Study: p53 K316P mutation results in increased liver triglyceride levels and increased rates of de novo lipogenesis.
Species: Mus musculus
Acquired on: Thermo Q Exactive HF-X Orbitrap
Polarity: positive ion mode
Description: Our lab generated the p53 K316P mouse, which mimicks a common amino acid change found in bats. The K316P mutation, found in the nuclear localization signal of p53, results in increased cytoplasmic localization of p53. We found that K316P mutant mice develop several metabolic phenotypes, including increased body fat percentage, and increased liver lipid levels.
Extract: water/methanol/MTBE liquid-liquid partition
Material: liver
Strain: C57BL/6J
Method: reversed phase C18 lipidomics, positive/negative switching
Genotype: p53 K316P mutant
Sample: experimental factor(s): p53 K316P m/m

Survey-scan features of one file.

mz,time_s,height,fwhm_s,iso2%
876.5889,668,6.7e6,7,45
664.4572,668,4.1e6,24,-
1533.1675,668,3.6e6,7,-
725.5107,668,2.5e6,7,-
1584.1960,669,2.6e7,5,70
1524.1991,669,2.4e7,5,-
1558.1789,669,1.3e7,8,-
751.5239,669,1.2e7,8,-
1546.1788,669,1.0e7,7,-
1548.1871,669,9.2e6,5,-
800.5545,669,8.9e6,7,-
1542.1826,669,8.5e6,7,26
1556.1592,669,8.3e6,8,-
1606.1724,669,7.7e6,7,-
1648.2260,669,6.8e6,5,-
524.3715,669,4.6e6,7,-
1622.2102,669,4.2e6,5,-
1591.1747,669,3.8e6,7,-
766.5744,669,3.8e6,11,-
1429.1234,669,2.6e6,5,-
767.5023,669,2.5e6,5,-
587.5418,669,1.7e6,9,-
728.5602,670,1.8e7,8,-
1652.2554,670,1.3e7,13,-
1572.1946,670,1.3e7,8,-
780.6272,670,9.0e6,7,-
1187.7500,670,6.8e6,9,-
789.0155,670,5.3e6,9,-
1516.1671,670,4.9e6,7,-
872.6546,670,3.4e6,5,-
1613.2273,670,3.3e6,13,-
1403.1079,670,3.0e6,8,-
767.6434,672,6.1e6,12,-
846.6376,673,2.7e7,7,-
1547.2536,673,2.5e7,7,-
1636.2417,673,3.3e6,7,-
799.6416,673,3.1e6,5,-
578.6595,673,2.0e6,9,-
226.1201,673,1.5e6,10,-
1570.3106,674,2.5e7,7,51
